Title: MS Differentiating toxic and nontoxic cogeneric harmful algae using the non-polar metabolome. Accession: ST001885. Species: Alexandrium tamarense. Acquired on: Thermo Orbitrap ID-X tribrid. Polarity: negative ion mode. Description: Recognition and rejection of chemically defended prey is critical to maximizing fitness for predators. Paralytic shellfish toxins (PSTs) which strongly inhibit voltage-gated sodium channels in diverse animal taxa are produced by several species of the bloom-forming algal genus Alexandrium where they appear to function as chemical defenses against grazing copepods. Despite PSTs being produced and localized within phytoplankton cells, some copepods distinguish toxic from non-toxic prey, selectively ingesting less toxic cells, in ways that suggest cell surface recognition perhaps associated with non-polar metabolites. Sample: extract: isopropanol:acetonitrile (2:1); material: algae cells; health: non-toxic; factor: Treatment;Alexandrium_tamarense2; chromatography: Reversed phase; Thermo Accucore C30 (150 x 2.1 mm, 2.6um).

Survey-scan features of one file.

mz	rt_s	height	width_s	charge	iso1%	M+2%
733.543	393	4.9e5	4	1	44	-
1395.348	393	3.9e5	3	1	106	110
835.590	393	3.4e5	3	1	42	-
907.602	393	3.3e5	4	1	66	36
549.527	393	2.7e5	4	1	41	-
563.540	393	2.5e5	10	-	-	-
911.699	393	2.0e5	4	1	60	-
1349.819	393	1.5e5	3	1	43	-
192.989	393	1.4e5	20	-	-	-
345.104	393	3.2e5	11	-	-	-
719.532	393	3.1e5	4	1	56	-
984.542	393	3.1e5	3	-	-	-
1005.741	393	2.7e5	4	1	80	-
777.734	393	1.8e5	4	1	59	-
299.099	394	5.9e5	9	1	12	-
763.719	394	2.9e5	7	1	45	-
876.380	394	2.9e5	4	1	41	-
667.879	394	2.5e5	4	2	66	-
565.556	394	1.9e5	19	-	-	-
1358.747	394	4.5e5	4	1	73	36
733.708	394	3.7e5	17	1	47	-
1005.692	394	1.6e5	3	1	43	-
605.551	395	3.7e5	5	1	42	-
1075.746	395	2.9e5	4	1	72	-
769.580	395	1.5e5	6	1	63	-
1237.768	396	2.3e5	5	1	72	38
1205.896	397	2.3e5	3	1	82	29
997.699	397	1.9e5	4	1	49	-
1324.766	397	1.5e5	3	1	73	-
1061.450	397	5.9e5	3	1	78	104
987.490	397	2.8e5	4	1	74	-
1123.747	397	2.8e5	4	1	66	-
159.975	397	1.9e5	5	-	-	-
1051.710	397	1.6e5	2	1	101	-
1025.697	397	1.5e5	3	-	-	-
930.705	398	9.2e5	3	1	51	19
1025.587	398	5.3e5	5	1	81	28
737.594	398	2.8e5	4	1	51	-
1359.878	398	2.6e5	3	1	89	49
763.610	398	2.1e5	3	1	37	-
845.688	398	1.4e5	4	1	58	-
859.667	398	1.3e5	3	1	46	-
953.713	398	3.3e5	3	1	58	-
168.836	398	2.6e5	6	-	-	-
1169.919	398	1.8e5	3	1	69	-
897.539	398	1.5e5	3	-	-	-
170.833	399	4.6e5	5	-	-	-
1372.763	399	3.9e5	4	1	90	34
983.539	399	3.6e5	4	-	-	-
851.677	399	3.2e5	5	1	55	24
172.830	399	2.6e5	5	-	-	-
674.886	399	2.5e5	4	2	89	-
927.697	399	2.5e5	4	1	72	20
1005.597	399	2.0e5	3	1	60	-
1033.724	399	1.8e5	2	1	73	-
771.615	399	1.7e5	3	-	-	-
704.583	399	8.4e5	3	1	36	11
1025.731	399	4.5e5	3	1	71	25
984.543	399	3.8e5	3	1	20	-
1073.731	399	3.7e5	4	1	74	-
805.632	399	2.5e5	3	1	52	-
231.932	399	2.0e5	5	-	-	-
898.691	399	1.8e5	3	1	44	-
777.662	399	1.8e5	4	1	74	-
1149.763	399	1.5e5	3	1	98	-
825.662	400	6.8e5	6	1	54	21
1079.715	400	2.1e5	3	-	-	-
173.436	400	1.5e5	13	-	-	-
1143.701	400	7.7e5	3	1	78	29
1152.781	400	1.7e5	3	-	-	-
1029.537	400	1.4e5	3	1	82	-
1151.776	401	1.4e5	4	-	-	-
1409.895	402	3.3e5	3	1	71	-
719.692	402	2.9e5	8	-	-	-
1469.368	402	2.6e5	3	1	139	-
633.582	402	1.5e5	5	1	54	-
877.693	402	1.5e5	6	-	-	-
799.646	402	5.5e5	5	1	45	15
804.753	402	1.7e5	22	-	-	-
834.641	402	1.5e5	2	1	48	-
924.707	402	1.3e5	4	1	66	-
1483.944	403	1.8e5	3	1	121	69
1360.882	403	1.6e5	4	1	54	-
724.610	403	2.9e5	3	1	41	-
1270.824	404	4.1e5	3	1	62	33
946.692	404	3.8e5	4	1	80	30
896.689	404	1.4e5	2	-	-	-
705.576	404	6.0e5	3	1	48	12
1045.804	405	3.2e5	4	1	66	24
1003.713	405	4.5e5	3	1	73	-
856.689	405	3.6e5	4	1	51	16
903.636	405	2.5e5	4	1	55	-
791.750	405	1.4e5	6	-	-	-
901.549	406	6.2e5	3	1	64	15
1001.697	406	4.3e5	4	1	62	-
1409.895	406	4.0e5	4	1	83	36
1129.761	406	2.3e5	3	-	-	-
887.699	407	6.7e5	3	1	51	19
861.683	407	4.4e5	4	1	63	25
785.575	407	3.0e5	4	1	44	-
720.371	407	2.7e5	3	-	-	-
1071.821	407	1.4e5	4	1	88	-
1653.291	407	1.4e5	2	1	86	-
1543.387	407	1.9e5	3	1	139	-
1101.762	407	1.7e5	2	1	105	-
905.640	408	3.1e5	4	1	58	-
834.641	408	2.7e5	3	1	62	-
1033.724	408	2.5e5	3	1	77	-
1309.863	408	2.0e5	4	1	66	-
1281.832	408	6.3e5	4	1	74	30
944.741	409	1.4e5	3	-	-	-
1193.750	409	4.3e5	3	1	85	31
689.682	409	3.6e5	8	1	44	-
955.740	409	2.1e5	3	-	-	-
829.693	410	8.1e5	3	1	56	17
647.598	410	2.1e5	8	1	33	-
509.495	410	1.6e5	11	-	-	-
753.531	410	1.5e5	3	-	-	-
738.625	410	1.4e5	3	-	-	-
827.677	410	7.3e5	4	1	57	-
293.176	410	4.9e5	32	1	25	-
1005.756	410	3.9e5	3	1	68	36
805.766	410	3.1e5	7	1	51	17
803.750	410	2.8e5	22	-	-	-
957.683	410	2.8e5	6	1	74	-
845.797	410	2.5e5	9	1	74	27
831.782	410	2.2e5	7	1	56	-
641.536	410	2.0e5	3	-	-	-
593.587	410	2.0e5	8	1	44	-
933.683	410	2.0e5	3	1	54	-
1093.718	410	1.9e5	3	1	61	-
577.556	410	1.8e5	9	-	-	-
819.781	410	1.7e5	7	1	72	-
817.766	410	1.7e5	10	1	68	-
1267.072	410	1.6e5	3	-	-	-
903.839	410	1.5e5	9	1	78	-
173.436	410	1.4e5	4	-	-	-
889.824	410	1.4e5	8	1	77	-
1051.746	411	8.8e5	3	1	75	-
983.540	411	4.7e5	2	1	86	-
1045.532	411	2.8e5	2	1	89	-
711.559	411	2.7e5	3	1	52	-
789.771	411	2.4e5	8	-	-	-
791.750	411	2.2e5	6	1	60	-
1292.068	411	1.8e5	3	-	-	-
861.792	411	1.8e5	8	1	56	-
844.595	411	1.7e5	4	-	-	-
591.572	411	1.5e5	10	-	-	-
701.549	411	1.4e5	4	-	-	-
1095.665	411	1.3e5	3	1	100	-
747.724	412	7.7e5	8	1	59	17
1183.768	412	6.3e5	4	1	84	34
775.755	412	3.9e5	8	1	63	23
765.619	412	3.3e5	3	-	-	-
787.755	412	2.8e5	8	1	45	-
607.603	412	1.8e5	10	-	-	-
805.657	412	1.8e5	3	-	-	-
917.652	412	1.5e5	4	1	66	-
481.463	412	1.4e5	13	-	-	-
1171.732	412	5.9e5	4	1	60	36
607.578	412	4.6e5	4	1	41	-
1177.793	412	2.2e5	3	1	73	27
926.723	412	2.1e5	4	1	59	-
1617.405	412	2.1e5	3	1	121	-
1196.842	412	1.5e5	5	1	79	-
495.479	412	1.3e5	8	-	-	-
1128.781	413	4.2e5	3	-	-	-
1335.878	413	2.5e5	6	1	65	48
879.709	413	7.3e5	4	1	52	18
1222.858	413	4.1e5	4	1	77	39
231.932	413	2.8e5	8	-	-	-
1077.762	414	4.3e5	4	1	68	-
905.725	414	3.9e5	6	1	55	31
805.693	414	2.9e5	3	1	50	-
1071.701	414	2.1e5	4	1	57	-
1029.729	414	1.7e5	4	1	80	-
719.720	414	1.4e5	7	-	-	-
1210.857	415	2.7e5	3	1	79	39
1359.878	415	1.6e5	4	1	75	41
1132.769	415	1.3e5	5	-	-	-
1052.791	415	2.2e5	7	1	58	-
728.641	415	1.8e5	3	1	57	-
168.836	415	1.4e5	4	-	-	-
1031.744	416	5.2e5	3	1	64	22
1205.825	416	3.3e5	3	1	92	38
859.751	416	2.4e5	3	1	44	-
894.370	417	9.0e5	4	1	45	7
1236.873	417	5.1e5	3	1	77	36
959.699	417	2.7e5	6	1	57	25
761.739	417	2.0e5	13	-	-	-
1073.836	417	1.7e5	4	1	65	-
1692.424	417	1.4e5	3	1	125	-
1409.895	417	3.1e5	3	1	80	33
885.767	417	1.8e5	4	1	77	-
1159.767	418	1.8e5	3	1	61	-
1080.822	418	1.8e5	4	-	-	-
1054.806	418	1.7e5	4	-	-	-
248.961	419	1.9e5	4	-	-	-
952.708	419	1.4e5	4	1	74	-
1061.755	419	1.4e5	3	1	60	-
1262.940	419	1.7e5	4	1	87	43
1003.746	419	1.4e5	3	1	70	-
985.714	420	2.6e5	7	1	66	-
1309.863	420	1.8e5	3	1	74	26
1135.768	420	1.5e5	3	1	54	-
752.641	420	1.3e5	3	1	67	-
1040.791	420	7.7e5	3	1	58	22
1537.900	420	4.1e5	3	1	110	49
889.714	420	2.0e5	3	1	63	-
1014.775	420	1.8e5	3	1	70	-
1036.783	420	1.7e5	3	1	49	-
731.729	420	1.6e5	16	1	69	-
944.736	421	3.0e5	4	1	73	30
1121.750	422	5.2e5	4	1	65	35
665.620	422	2.4e5	3	-	-	-
1095.842	422	2.2e5	3	1	36	-
1185.783	423	5.5e5	3	1	79	33
945.683	423	4.2e5	4	1	71	21
1034.789	423	2.5e5	8	-	-	-
748.403	423	1.9e5	4	1	45	-
1147.766	423	2.0e5	4	1	70	25
831.709	423	2.0e5	3	1	60	-
1131.776	424	1.8e5	3	1	70	28
1028.791	424	5.2e5	4	1	59	23
1105.794	424	2.2e5	4	1	87	36
1231.840	424	1.8e5	4	1	105	41
1085.752	424	1.4e5	4	1	76	-
1111.768	425	3.6e5	4	1	77	30
1099.733	425	1.5e5	3	1	50	-
1353.791	426	1.8e5	4	1	102	-
789.771	427	3.2e5	11	-	-	-
1137.783	427	2.0e5	3	1	76	31
1035.792	427	1.5e5	7	-	-	-
958.751	427	1.4e5	4	1	89	-
887.844	427	1.4e5	8	1	69	-
933.756	428	3.4e5	4	1	85	23
712.578	428	2.5e5	4	-	-	-
609.594	428	4.5e5	3	1	36	-
926.746	428	2.4e5	3	1	70	-
881.724	428	2.3e5	3	1	44	-
817.802	428	1.7e5	13	-	-	-
759.760	429	5.1e5	9	1	62	18
1148.810	429	2.3e5	5	1	79	25
790.774	429	2.0e5	11	-	-	-
957.725	429	2.0e5	3	1	57	-
887.783	429	1.8e5	4	1	73	-
1163.829	429	1.6e5	4	-	-	-
944.735	429	1.5e5	4	-	-	-
1060.768	430	5.4e5	3	1	59	22
913.798	430	1.4e5	4	1	71	-
1162.826	430	2.0e5	5	-	-	-
1565.931	431	4.2e5	4	1	101	52
922.402	434	7.2e5	4	1	47	12
158.975	434	5.3e5	4	-	-	-
1108.853	434	3.2e5	4	1	64	33
1465.900	434	2.3e5	4	1	95	42
1386.946	436	3.2e5	4	1	38	14
1624.150	437	4.4e5	4	1	100	55
1082.838	437	4.1e5	8	1	68	28
1056.822	437	1.9e5	4	1	73	28
1113.783	438	5.1e5	4	1	71	31
1162.826	438	2.0e5	4	1	64	23
978.777	438	1.5e5	4	1	56	-
1139.799	439	1.7e5	5	1	92	-
1265.846	440	1.5e5	3	1	81	60
776.434	440	1.5e5	3	-	-	-
878.746	442	1.8e5	3	1	52	-
1097.857	442	1.7e5	4	-	-	-
841.638	442	1.3e5	4	1	61	-
248.961	444	3.9e5	16	-	-	-
801.807	444	2.1e5	14	-	-	-
1011.773	444	2.0e5	4	1	64	29
873.683	445	1.9e5	3	1	56	-
1108.854	448	2.4e5	4	1	60	30
1569.980	448	1.3e5	5	1	106	62
1588.085	449	1.5e5	4	1	105	63
1241.775	449	1.4e5	3	1	64	-
1411.959	449	4.3e5	4	1	85	48
1453.932	449	2.9e5	4	1	105	42
802.811	450	1.4e5	12	-	-	-
1635.167	450	2.4e5	5	1	102	64
880.740	452	3.6e5	4	1	64	19
950.433	453	2.9e5	4	1	58	-
1488.054	453	2.5e5	4	1	92	50
158.975	453	2.1e5	8	-	-	-
1514.070	454	2.0e5	5	1	92	59
1477.146	457	3.4e5	4	1	100	49
1503.161	457	1.4e5	4	1	111	65
906.778	458	1.9e5	4	1	57	-
1540.086	459	1.5e5	5	1	96	70
1502.069	460	1.4e5	5	1	98	55
1616.115	462	2.1e5	4	1	124	63
1481.963	462	2.1e5	3	1	88	49
1439.991	463	3.6e5	3	1	105	51
1019.845	463	3.0e5	4	1	86	30
1516.085	468	7.3e5	4	1	102	50
1542.101	468	1.4e5	6	1	85	54
323.013	472	1.6e5	124	-	-	-
1530.101	475	1.5e5	5	1	88	52
1618.153	476	1.4e5	5	1	107	46
1519.192	477	1.7e5	4	1	89	51
1247.822	479	2.6e5	4	1	84	38
1687.081	480	1.3e5	4	1	117	-
1644.170	483	5.7e5	4	1	117	56
1544.117	483	1.8e5	5	1	86	47
1247.822	491	1.4e5	4	1	81	39
384.935	492	1.9e5	9	-	-	-
452.923	492	1.4e5	9	-	-	-
345.104	496	3.1e5	53	-	-	-
299.099	497	6.3e5	96	-	-	-
257.052	497	2.0e5	6	-	-	-
949.751	497	1.5e5	4	1	63	-
1333.068	501	1.4e5	4	1	82	49
1359.084	502	1.4e5	5	1	85	45
452.923	503	3.0e5	7	-	-	-
520.911	503	1.8e5	6	-	-	-
158.975	503	2.1e5	8	-	-	-
1373.099	507	1.3e5	4	1	78	28
387.026	507	1.4e5	128	-	-	-
248.961	511	9.3e5	91	-	-	-
520.911	517	1.8e5	5	-	-	-
341.145	517	1.3e5	36	-	-	-
1321.874	521	1.5e5	6	1	116	61
158.975	526	1.5e5	20	-	-	-
452.923	526	4.5e5	8	-	-	-
520.911	526	1.9e5	8	-	-	-
1592.021	526	1.3e5	4	1	93	63
316.948	527	4.4e5	61	1	9	-
384.935	529	4.1e5	10	-	-	-
180.973	532	3.7e5	17	-	-	-
257.052	532	1.5e5	9	-	-	-
1337.868	533	2.6e5	5	1	114	61
308.998	541	1.6e5	162	-	-	-
588.897	542	1.9e5	7	-	-	-
510.882	542	1.3e5	6	-	-	-
192.989	548	1.5e5	181	-	-	-
204.989	548	1.3e5	107	-	-	-
588.897	550	1.6e5	7	-	-	-
520.911	551	2.9e5	7	-	-	-
158.975	551	1.8e5	20	-	-	-
452.923	552	4.6e5	21	-	-	-
373.010	563	2.2e5	174	-	-	-
487.020	565	1.6e5	177	-	-	-
519.027	567	1.5e5	109	-	-	-
551.037	580	1.7e5	7	-	-	-
423.007	589	1.5e5	164	-	-	-
593.082	589	2.2e5	31	-	-	-
405.017	590	1.8e5	167	-	-	-
551.037	592	1.3e5	20	1	33	-
455.014	592	1.8e5	165	-	-	-
469.030	592	1.5e5	161	-	-	-
473.005	594	1.4e5	131	-	-	-
291.008	594	2.0e5	26	-	-	-
358.994	595	1.5e5	35	-	-	-
355.019	595	1.7e5	35	-	-	-
437.023	595	1.6e5	170	-	-	-
505.011	600	1.4e5	173	-	-	-
391.001	605	1.7e5	163	-	-	-
569.022	610	1.4e5	21	-	-	-
578.868	659	3.7e5	93	-	-	-
510.882	660	3.3e5	91	-	-	-
374.906	660	1.8e5	99	-	-	-
646.856	669	3.5e5	83	1	16	-
316.948	674	4.9e5	73	-	-	-
772.802	677	1.3e5	61	-	-	-
636.827	680	1.3e5	87	-	-	-
704.815	681	1.4e5	78	-	-	-
442.894	681	2.9e5	102	-	-	-
782.831	684	2.8e5	77	-	-	-
306.919	685	1.7e5	98	-	-	-
648.853	685	1.3e5	54	-	-	-
714.844	693	3.6e5	80	-	-	-
568.839	695	1.4e5	79	-	-	-
850.819	701	2.5e5	69	-	-	-
918.806	702	1.8e5	32	-	-	-
986.794	702	1.4e5	8	-	-	-
589.901	703	1.7e5	8	-	-	-
453.927	704	1.3e5	14	1	34	-
860.848	704	8.5e5	8	1	16	-
928.835	704	6.5e5	7	1	18	-
996.823	704	4.3e5	8	-	-	-
1064.811	704	2.7e5	7	1	22	-
1132.798	704	2.2e5	6	1	20	-
826.854	704	2.2e5	6	1	24	-
894.842	704	1.8e5	6	-	-	-
1200.785	704	1.6e5	6	-	-	-
889.827	704	1.4e5	5	-	-	-
844.595	705	3.0e5	2	-	-	-
259.002	705	1.8e5	8	-	-	-
405.017	705	1.7e5	7	-	-	-
429.267	705	1.6e5	3	-	-	-
355.019	705	1.6e5	9	-	-	-
180.973	706	2.9e5	8	-	-	-
758.866	706	2.7e5	7	1	15	-
1098.804	706	1.5e5	6	-	-	-
690.879	706	2.2e5	6	-	-	-
962.829	706	1.8e5	6	-	-	-
793.863	706	1.4e5	8	1	37	-
158.975	711	7.9e5	8	-	-	-
844.595	712	1.4e5	3	1	50	-
